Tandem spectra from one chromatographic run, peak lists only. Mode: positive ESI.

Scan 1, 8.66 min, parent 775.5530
strong (>30%): 775.5535
medium (5-30%): 158.9642 174.9504 226.9498 300.8972 310.8378 368.8830 771.5248 772.5355 773.5451
weak (<5%): 232.9182 378.9142 582.8757

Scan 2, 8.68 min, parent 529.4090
strong (>30%): 529.4073
medium (5-30%): 200.9535
weak (<5%): 90.9789 158.9616 190.9266

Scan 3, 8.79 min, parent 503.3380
strong (>30%): 503.3375
medium (5-30%): 184.8875 200.9529 242.8503 252.8727

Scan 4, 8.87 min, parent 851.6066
strong (>30%): 851.6063
weak (<5%): 200.9520 216.9220 226.9489 310.9342 329.2413 378.9134 446.8095 446.9033

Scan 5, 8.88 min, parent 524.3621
strong (>30%): 522.5975 524.3622
medium (5-30%): 184.8918 252.8705

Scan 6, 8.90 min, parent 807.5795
strong (>30%): 807.5815
weak (<5%): 90.9780 200.9527 226.9516 336.9297

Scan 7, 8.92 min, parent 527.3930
strong (>30%): 527.3920
medium (5-30%): 184.8883 252.8761 525.2820
weak (<5%): 190.9232 200.9519 524.3616

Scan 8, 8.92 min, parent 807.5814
strong (>30%): 807.5820
medium (5-30%): 158.9612 200.9504 226.9513
weak (<5%): 216.9237 336.9344

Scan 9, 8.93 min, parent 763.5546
strong (>30%): 763.5545
weak (<5%): 158.9633 200.9514 216.9218 218.9195 226.9527

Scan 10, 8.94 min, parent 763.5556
strong (>30%): 763.5551
weak (<5%): 90.9773 158.9623 200.9532 216.9238 218.9235 226.9519 352.7979 352.9004

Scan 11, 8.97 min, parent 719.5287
strong (>30%): 719.5286
weak (<5%): 90.9768 158.9633 200.9523 226.9537 310.9270

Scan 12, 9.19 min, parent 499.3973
strong (>30%): 499.3980
medium (5-30%): 90.9769 158.9639 184.8899 226.9511

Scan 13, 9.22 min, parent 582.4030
strong (>30%): 582.4017
medium (5-30%): 184.8897 242.8483 252.8729 310.8438
weak (<5%): 128.9508 200.9529

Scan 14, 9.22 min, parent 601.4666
strong (>30%): 601.4658
medium (5-30%): 200.9517 226.9524
weak (<5%): 90.9770 158.9620 190.9242 216.9240 326.9000 328.8924

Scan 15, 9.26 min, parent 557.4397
strong (>30%): 557.4386
medium (5-30%): 90.9758 158.9643 216.9245 226.9523
weak (<5%): 80.9482 184.8914 200.9566 242.8503 554.3752 555.3483

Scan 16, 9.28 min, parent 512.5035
strong (>30%): 256.2650 283.2633 512.5068
medium (5-30%): 90.9748 128.9521 184.8913 228.2327 242.8485 252.8763 257.2629 274.2719 284.2712 509.2817

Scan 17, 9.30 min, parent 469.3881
strong (>30%): 469.3851
medium (5-30%): 200.9518
weak (<5%): 128.9532 184.8898 467.2944

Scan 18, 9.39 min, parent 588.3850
strong (>30%): 588.3835
medium (5-30%): 158.9638 184.8886 200.9522 216.9240 252.8773 320.8656
weak (<5%): 64.9780 190.9251 226.9531 248.8822

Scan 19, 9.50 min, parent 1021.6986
strong (>30%): 226.9510 1021.7017
medium (5-30%): 158.9625 200.9521
weak (<5%): 216.9256 362.9262 378.9165 404.9098 478.8504 514.8952 546.8348 650.8699

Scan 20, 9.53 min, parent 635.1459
strong (>30%): 226.9520 635.1429
medium (5-30%): 90.9744 158.9651 200.9530 226.8795 283.2650 294.8643 311.2917 346.7886 633.1409 633.4546
weak (<5%): 216.9256 294.9436 362.8542

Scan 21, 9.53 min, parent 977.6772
strong (>30%): 977.6752
medium (5-30%): 226.9507
weak (<5%): 80.9496 90.9743 140.0689 158.9635 200.9515 216.9245 294.9404 336.9294 362.9264 368.8903 378.9173 430.9137 504.8575 572.8507 634.8755 640.8473 708.8218

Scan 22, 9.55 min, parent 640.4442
strong (>30%): 640.4431
medium (5-30%): 158.9645 200.9516 226.9535 283.2656 311.2952 336.9263 638.6096
weak (<5%): 208.8945 232.9095 252.8858 253.8804 310.8375 312.2971 637.1475 638.1584

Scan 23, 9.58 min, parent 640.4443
strong (>30%): 640.4425
medium (5-30%): 90.9772 200.9531 283.2605 311.2936
weak (<5%): 158.9637 184.8903 216.9249 226.9495 252.8792 302.7994 638.1422 638.6027

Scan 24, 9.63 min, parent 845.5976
strong (>30%): 845.5961
weak (<5%): 200.9520 226.9519

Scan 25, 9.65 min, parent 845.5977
strong (>30%): 845.5963
weak (<5%): 158.9636 200.9515 226.9501 336.9258 368.8859 378.9134

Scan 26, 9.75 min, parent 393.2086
strong (>30%): 393.2091
medium (5-30%): 134.0964 158.9625 322.2585
weak (<5%): 90.9771 391.1908

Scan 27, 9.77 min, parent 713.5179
strong (>30%): 713.5178
weak (<5%): 713.3898

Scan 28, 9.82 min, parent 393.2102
strong (>30%): 393.2108
medium (5-30%): 158.9641 391.1840
weak (<5%): 90.9787

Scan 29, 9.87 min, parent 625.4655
strong (>30%): 625.4653
medium (5-30%): 622.0287
weak (<5%): 90.9779 158.9651 216.9224 226.9509 289.9432 455.9891 475.9935 477.9934 540.0068 558.0180 623.0319

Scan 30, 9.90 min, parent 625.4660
strong (>30%): 622.0293 625.4650
medium (5-30%): 158.9632 216.9227 226.9497 540.0100 623.0296
weak (<5%): 200.9508 218.9187 393.9752 475.9915 477.9913 558.0165

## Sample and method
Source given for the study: Marine Sediment
MS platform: impact
Method: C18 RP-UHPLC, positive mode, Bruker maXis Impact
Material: marine reef sediment
Extract: 50% methanol
Data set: SEED Sediment Samples Dec 2018
